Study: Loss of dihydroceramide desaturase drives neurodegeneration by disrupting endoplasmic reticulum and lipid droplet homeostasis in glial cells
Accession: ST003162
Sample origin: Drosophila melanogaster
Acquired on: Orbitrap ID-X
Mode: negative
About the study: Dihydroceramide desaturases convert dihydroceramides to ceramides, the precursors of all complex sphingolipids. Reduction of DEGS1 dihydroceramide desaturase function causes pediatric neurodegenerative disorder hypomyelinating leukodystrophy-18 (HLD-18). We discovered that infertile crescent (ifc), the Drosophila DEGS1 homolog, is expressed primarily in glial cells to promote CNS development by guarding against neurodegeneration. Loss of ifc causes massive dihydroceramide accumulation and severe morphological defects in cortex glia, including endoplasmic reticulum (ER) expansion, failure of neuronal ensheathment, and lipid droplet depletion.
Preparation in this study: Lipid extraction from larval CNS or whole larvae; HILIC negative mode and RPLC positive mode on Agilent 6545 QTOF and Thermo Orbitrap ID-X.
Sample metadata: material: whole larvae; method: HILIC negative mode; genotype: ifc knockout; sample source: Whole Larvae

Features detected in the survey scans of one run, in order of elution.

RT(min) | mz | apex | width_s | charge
1.81 | 119.050 | 2.4e4 | 2 | -
1.81 | 203.104 | 2.1e4 | 5 | -
1.81 | 281.114 | 1.8e4 | 3 | -
1.81 | 204.096 | 1.7e4 | 2 | -
1.81 | 352.225 | 1.7e4 | 4 | -
1.81 | 199.072 | 1.6e4 | 4 | -
1.81 | 293.116 | 1.5e4 | 4 | -
1.81 | 217.053 | 1.4e4 | 3 | -
1.81 | 279.068 | 1.4e4 | 2 | -
1.82 | 155.010 | 7.4e4 | 2 | -
1.82 | 113.036 | 6.6e4 | 8 | -
1.82 | 148.040 | 5.8e4 | 4 | -
1.82 | 131.035 | 2.0e4 | 6 | -
1.83 | 243.081 | 1.0e5 | 3 | 1
1.83 | 353.087 | 2.5e4 | 6 | -
1.83 | 96.977 | 2.1e4 | 2 | -
1.83 | 217.083 | 1.4e4 | 4 | -
1.83 | 250.076 | 1.2e4 | 5 | -
1.84 | 191.020 | 8.6e4 | 6 | 1
1.84 | 201.113 | 7.4e4 | 6 | 1
1.84 | 129.019 | 5.9e4 | 8 | -
1.84 | 176.040 | 3.9e4 | 4 | -
1.84 | 165.019 | 1.7e4 | 6 | -
1.84 | 112.040 | 1.4e4 | 6 | -
1.84 | 110.940 | 9.8e4 | 4 | -
1.84 | 116.035 | 7.9e4 | 5 | -
1.84 | 111.020 | 6.4e4 | 3 | -
1.84 | 74.025 | 4.4e4 | 8 | -
1.84 | 161.045 | 2.2e4 | 6 | -
1.84 | 87.045 | 1.2e4 | 69 | -
1.85 | 100.053 | 2.4e4 | 6 | -
1.86 | 194.046 | 1.9e5 | 2 | -
1.86 | 91.030 | 7.8e4 | 3 | -
1.86 | 171.066 | 6.4e4 | 9 | -
1.86 | 90.010 | 3.6e4 | 7 | -
1.86 | 129.092 | 3.3e4 | 10 | 1
1.86 | 109.942 | 2.7e4 | 24 | -
1.87 | 91.022 | 1.5e5 | 10 | -
1.87 | 76.970 | 1.1e5 | 6 | -
1.87 | 166.054 | 7.4e4 | 7 | -
1.87 | 111.020 | 7.3e4 | 2 | -
1.87 | 114.020 | 3.8e4 | 5 | -
1.87 | 93.001 | 2.3e4 | 6 | -
1.87 | 357.089 | 1.9e4 | 8 | 1
1.87 | 74.991 | 1.2e4 | 39 | -
1.88 | 91.030 | 1.0e5 | 48 | -
1.88 | 103.040 | 1.0e5 | 3 | -
1.88 | 137.940 | 9.3e4 | 14 | 1
1.88 | 97.041 | 5.2e4 | 3 | -
1.88 | 85.030 | 2.0e4 | 53 | -
1.88 | 136.943 | 1.8e5 | 47 | 1
1.88 | 90.028 | 1.2e5 | 2 | -
1.88 | 100.004 | 3.5e4 | 2 | -
1.88 | 281.249 | 3.1e4 | 69 | -
1.88 | 82.030 | 2.5e4 | 6 | -
1.89 | 112.052 | 6.7e4 | 31 | -
1.89 | 96.977 | 3.4e4 | 4 | -
1.89 | 127.076 | 2.3e4 | 11 | -
1.89 | 88.004 | 1.8e4 | 5 | -
1.90 | 97.041 | 5.2e4 | 3 | -
1.90 | 324.194 | 2.2e4 | 9 | -
1.90 | 157.052 | 2.1e4 | 7 | 1
1.91 | 95.980 | 5.2e4 | 9 | -
1.91 | 119.035 | 3.3e4 | 10 | -
1.92 | 90.028 | 8.8e4 | 2 | -
1.92 | 99.020 | 7.2e4 | 2 | -
1.92 | 124.991 | 3.8e4 | 16 | -
1.92 | 96.977 | 3.4e4 | 17 | -
1.92 | 103.040 | 1.2e5 | 7 | -
1.94 | 110.940 | 6.7e4 | 39 | -
1.94 | 147.066 | 3.3e4 | 17 | -
1.94 | 144.030 | 1.4e4 | 21 | -
1.95 | 100.004 | 7.8e4 | 8 | -
1.95 | 99.045 | 2.6e4 | 4 | -
1.96 | 111.020 | 6.7e4 | 4 | -
1.96 | 150.056 | 4.2e4 | 18 | -
1.96 | 747.675 | 2.1e4 | 7 | 3
1.97 | 88.041 | 7.2e4 | 4 | -
1.98 | 112.986 | 2.8e4 | 34 | -
1.99 | 95.980 | 4.6e4 | 7 | -
1.99 | 115.076 | 4.3e4 | 19 | 1
1.99 | 227.961 | 1.6e4 | 21 | -
1.99 | 75.009 | 1.6e4 | 29 | -
2.00 | 78.959 | 7.3e4 | 4 | -
2.00 | 748.343 | 1.6e4 | 8 | -
2.01 | 160.040 | 1.1e5 | 9 | 1
2.01 | 76.970 | 9.0e4 | 3 | -
2.01 | 88.040 | 7.8e4 | 1 | -
2.01 | 92.026 | 4.3e4 | 3 | -
2.01 | 97.041 | 5.0e4 | 3 | -
2.03 | 192.067 | 9.6e4 | 3 | -
2.03 | 146.046 | 4.4e4 | 36 | 1
2.03 | 87.009 | 4.3e4 | 2 | -
2.03 | 74.025 | 3.3e4 | 8 | -
2.04 | 91.022 | 1.3e5 | 4 | -
2.04 | 88.040 | 8.1e4 | 7 | -
2.04 | 178.087 | 3.7e4 | 7 | 1
2.05 | 99.045 | 3.2e4 | 11 | -
2.06 | 99.020 | 6.3e4 | 6 | -
2.06 | 192.067 | 1.0e5 | 4 | 1
2.06 | 199.098 | 9.5e4 | 14 | -
2.06 | 210.077 | 3.8e4 | 8 | 1
2.07 | 78.959 | 1.1e5 | 8 | -
2.07 | 76.970 | 9.2e4 | 9 | -
2.07 | 96.970 | 7.4e4 | 8 | -
2.07 | 179.056 | 7.0e4 | 6 | -
2.07 | 87.009 | 4.7e4 | 6 | -
2.07 | 157.052 | 2.1e4 | 6 | 1
2.07 | 208.029 | 1.3e4 | 38 | -
2.08 | 100.004 | 5.4e4 | 5 | -
2.10 | 116.929 | 1.6e5 | 2 | -
2.11 | 78.919 | 2.6e4 | 3 | -
2.11 | 88.040 | 9.7e4 | 11 | -
2.12 | 179.056 | 9.1e4 | 3 | 1
2.12 | 141.021 | 4.2e4 | 22 | -
2.12 | 194.906 | 4.1e4 | 28 | -
2.12 | 162.056 | 1.6e4 | 36 | -
2.12 | 128.038 | 1.4e4 | 9 | -
2.14 | 92.025 | 4.5e4 | 10 | -
2.14 | 99.926 | 1.9e4 | 35 | -
2.16 | 76.970 | 9.5e4 | 8 | -
2.16 | 129.039 | 7.4e4 | 3 | -
2.16 | 99.020 | 6.8e4 | 8 | -
2.16 | 87.009 | 4.0e4 | 1 | -
2.16 | 90.010 | 3.6e4 | 12 | -
2.17 | 78.959 | 6.7e4 | 3 | -
2.17 | 97.041 | 4.4e4 | 4 | -
2.18 | 116.929 | 1.7e5 | 20 | -
2.18 | 143.108 | 9.0e4 | 6 | -
2.18 | 129.039 | 8.9e4 | 5 | -
2.18 | 116.025 | 4.2e4 | 13 | -
2.18 | 272.260 | 1.8e4 | 12 | -
2.19 | 179.056 | 9.3e4 | 4 | -
2.19 | 99.020 | 6.9e4 | 10 | -
2.19 | 393.059 | 5.0e4 | 18 | -
2.19 | 115.076 | 4.8e4 | 6 | -
2.19 | 141.021 | 4.1e4 | 5 | -
2.19 | 87.009 | 3.7e4 | 67 | -
2.19 | 129.092 | 3.1e4 | 16 | 1
2.19 | 117.929 | 2.0e4 | 33 | -
2.19 | 207.087 | 1.8e4 | 9 | -
2.19 | 353.087 | 1.5e4 | 5 | -
2.20 | 90.010 | 3.5e4 | 4 | -
2.21 | 92.025 | 4.8e4 | 8 | -
2.22 | 349.140 | 1.4e5 | 7 | 1
2.22 | 179.056 | 8.8e4 | 2 | -
2.22 | 130.931 | 3.7e4 | 26 | -
2.23 | 99.020 | 6.0e4 | 2 | -
2.23 | 115.076 | 4.1e4 | 4 | -
2.25 | 143.108 | 9.3e4 | 7 | -
2.25 | 91.022 | 1.3e5 | 13 | -
2.25 | 179.056 | 8.3e4 | 3 | -
2.25 | 129.039 | 7.5e4 | 8 | -
2.25 | 129.092 | 3.7e4 | 22 | -
2.26 | 114.936 | 5.7e4 | 26 | -
2.27 | 185.022 | 1.4e5 | 17 | -
2.27 | 80.917 | 9.9e4 | 23 | -
2.27 | 78.919 | 7.3e4 | 9 | -
2.28 | 151.040 | 7.9e4 | 37 | -
2.28 | 98.025 | 3.2e4 | 34 | -
2.28 | 74.025 | 3.0e4 | 13 | -
2.29 | 157.052 | 2.4e4 | 10 | 1
2.30 | 173.093 | 1.2e4 | 13 | -
2.31 | 179.056 | 8.2e4 | 4 | -
2.31 | 78.919 | 8.0e4 | 3 | -
2.31 | 116.025 | 4.9e4 | 10 | -
2.31 | 141.021 | 4.3e4 | 5 | -
2.31 | 120.057 | 1.4e4 | 51 | -
2.31 | 130.087 | 5.0e4 | 34 | -
2.32 | 96.977 | 3.6e4 | 6 | -
2.34 | 137.941 | 1.1e5 | 3 | -
2.34 | 93.001 | 2.5e4 | 50 | -
2.35 | 134.047 | 5.8e4 | 4 | -
2.35 | 257.078 | 1.5e4 | 12 | -
2.36 | 255.233 | 1.8e5 | 72 | -
2.36 | 283.264 | 1.4e5 | 74 | -
2.36 | 76.970 | 9.7e4 | 7 | -
2.36 | 166.054 | 9.6e4 | 43 | 1
2.36 | 143.108 | 9.0e4 | 9 | -
2.36 | 78.919 | 7.9e4 | 4 | -
2.36 | 179.056 | 7.0e4 | 7 | -
2.36 | 114.936 | 5.5e4 | 9 | 1
2.36 | 141.021 | 3.8e4 | 3 | -
2.36 | 109.942 | 3.7e4 | 11 | -
2.36 | 130.041 | 1.9e4 | 40 | -
2.36 | 91.022 | 1.3e5 | 30 | -
2.37 | 95.980 | 4.7e4 | 4 | -
2.38 | 134.047 | 9.6e4 | 2 | -
2.39 | 130.931 | 4.5e4 | 70 | -
2.40 | 137.940 | 1.4e5 | 8 | -
2.40 | 76.970 | 8.4e4 | 5 | -
2.40 | 78.919 | 7.2e4 | 7 | -
2.40 | 112.052 | 6.4e4 | 12 | -
2.40 | 96.977 | 3.4e4 | 13 | -
2.40 | 256.092 | 2.3e4 | 10 | -
2.41 | 134.895 | 7.6e4 | 4 | -
2.41 | 97.041 | 4.7e4 | 4 | -
2.42 | 109.942 | 3.9e4 | 5 | -
2.42 | 157.052 | 2.3e4 | 9 | -
2.42 | 129.019 | 4.9e4 | 27 | -
